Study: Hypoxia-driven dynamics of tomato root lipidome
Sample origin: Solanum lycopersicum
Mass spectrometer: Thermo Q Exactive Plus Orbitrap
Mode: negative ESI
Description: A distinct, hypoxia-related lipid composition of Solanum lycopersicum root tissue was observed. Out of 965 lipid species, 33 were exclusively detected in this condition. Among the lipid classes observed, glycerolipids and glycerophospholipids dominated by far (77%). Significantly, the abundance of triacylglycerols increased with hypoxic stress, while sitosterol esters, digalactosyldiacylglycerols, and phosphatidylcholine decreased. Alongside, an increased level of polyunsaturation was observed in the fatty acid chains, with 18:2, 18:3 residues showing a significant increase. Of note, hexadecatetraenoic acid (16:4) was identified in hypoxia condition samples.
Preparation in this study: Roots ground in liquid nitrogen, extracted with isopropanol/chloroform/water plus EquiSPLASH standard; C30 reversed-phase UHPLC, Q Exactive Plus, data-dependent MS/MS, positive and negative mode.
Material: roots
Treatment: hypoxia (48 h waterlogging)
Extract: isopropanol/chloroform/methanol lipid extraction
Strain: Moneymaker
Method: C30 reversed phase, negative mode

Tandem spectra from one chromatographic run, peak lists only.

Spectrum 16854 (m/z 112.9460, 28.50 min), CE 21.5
68.994	999

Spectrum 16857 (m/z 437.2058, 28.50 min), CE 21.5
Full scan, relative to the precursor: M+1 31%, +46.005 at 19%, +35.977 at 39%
68.994	68
112.984	999
347.745	32

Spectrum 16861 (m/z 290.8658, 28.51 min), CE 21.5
112.984	30
164.888	102
258.876	999

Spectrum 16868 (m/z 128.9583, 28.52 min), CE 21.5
69.983	191
85.028	999
100.093	138
101.022	227

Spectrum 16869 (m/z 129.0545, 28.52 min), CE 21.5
61.987	403
85.024	161
85.028	999
101.023	455
105.076	168
110.893	170
129.055	312

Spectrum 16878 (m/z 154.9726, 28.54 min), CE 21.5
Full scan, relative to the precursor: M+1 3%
58.990	109
60.986	253
68.994	178
112.984	999

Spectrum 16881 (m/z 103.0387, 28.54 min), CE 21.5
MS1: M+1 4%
57.033	999
59.049	269
61.987	252
103.039	324

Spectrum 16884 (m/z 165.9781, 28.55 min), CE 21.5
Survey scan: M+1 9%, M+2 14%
122.060	22
165.978	999

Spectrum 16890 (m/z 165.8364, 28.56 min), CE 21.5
89.974	29
122.023	28
122.060	32
165.836	999

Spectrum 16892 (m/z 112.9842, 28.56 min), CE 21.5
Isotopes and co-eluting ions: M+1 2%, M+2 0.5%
68.994	999
112.984	95

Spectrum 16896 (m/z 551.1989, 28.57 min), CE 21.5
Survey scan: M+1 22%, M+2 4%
68.994	108
112.984	999

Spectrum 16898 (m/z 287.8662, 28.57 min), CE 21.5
70.934	78
112.984	37
161.889	116
255.848	32
255.876	999
287.866	33

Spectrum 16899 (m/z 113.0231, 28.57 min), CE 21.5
68.994	999

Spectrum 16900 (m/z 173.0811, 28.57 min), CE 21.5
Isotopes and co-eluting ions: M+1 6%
59.012	49
73.958	23
76.957	29
78.953	55
100.966	24
111.080	495
112.984	106
114.989	21
115.039	18
128.880	34
129.091	59
129.878	202
155.886	22
173.081	999

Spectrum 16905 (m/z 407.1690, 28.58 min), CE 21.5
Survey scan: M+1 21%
68.994	94
95.939	33
112.984	999

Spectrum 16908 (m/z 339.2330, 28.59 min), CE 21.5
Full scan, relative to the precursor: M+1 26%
163.111	40
339.233	999

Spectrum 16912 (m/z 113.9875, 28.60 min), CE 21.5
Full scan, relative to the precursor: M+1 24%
57.033	40
59.049	40
68.994	999
69.998	834
97.930	45
113.988	152

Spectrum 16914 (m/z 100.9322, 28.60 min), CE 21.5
57.033	36
100.932	999

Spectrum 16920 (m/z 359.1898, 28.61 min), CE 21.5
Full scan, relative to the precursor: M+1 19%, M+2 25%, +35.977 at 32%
65.085	170
70.089	165
70.974	999
112.069	167
112.985	474
123.958	199
170.132	209
233.166	812
295.183	280
321.263	192

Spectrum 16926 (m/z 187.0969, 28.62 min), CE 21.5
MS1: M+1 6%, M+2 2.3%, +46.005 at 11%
99.924	30
115.920	22
125.096	514
126.099	22
142.897	119
143.898	176
158.892	191
159.893	246
187.097	999

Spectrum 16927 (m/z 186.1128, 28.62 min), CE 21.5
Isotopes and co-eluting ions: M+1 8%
112.984	35
125.096	549
127.888	21
139.888	18
141.904	23
142.093	21
142.897	159
143.070	16
158.892	225
169.086	26
186.113	999

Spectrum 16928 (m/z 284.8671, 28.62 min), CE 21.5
112.984	94
158.889	77
252.877	999

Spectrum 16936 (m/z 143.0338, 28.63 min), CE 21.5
61.987	916
99.043	999
113.925	993

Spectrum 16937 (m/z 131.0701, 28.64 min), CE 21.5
59.053	100
79.022	110
85.064	381
87.044	999
99.924	140
113.925	459
131.070	781

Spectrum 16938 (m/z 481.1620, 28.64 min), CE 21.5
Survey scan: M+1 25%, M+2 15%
59.012	77
80.935	64
120.069	68
179.052	63
253.849	68
347.177	999
348.309	77

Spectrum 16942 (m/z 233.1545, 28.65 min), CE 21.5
83.049	15
97.065	11
112.984	74
137.003	14
138.999	208
144.951	12
159.065	28
159.894	13
188.942	41
200.866	20
200.939	46
201.864	14
201.940	54
233.153	999

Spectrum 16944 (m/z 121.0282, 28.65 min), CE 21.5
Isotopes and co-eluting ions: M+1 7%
69.972	60
69.976	165
94.028	48
121.028	999

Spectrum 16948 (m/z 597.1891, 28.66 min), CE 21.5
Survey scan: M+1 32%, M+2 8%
100.869	31
100.932	140
112.984	105
115.919	451
158.974	999
239.853	34
246.894	35
278.803	37
395.006	35
458.456	39
469.481	36

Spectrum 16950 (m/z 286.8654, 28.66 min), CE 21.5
69.935	221
69.939	43
112.984	138
160.888	147
254.875	999

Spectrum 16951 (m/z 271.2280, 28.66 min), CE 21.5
68.994	39
112.984	999
271.228	851
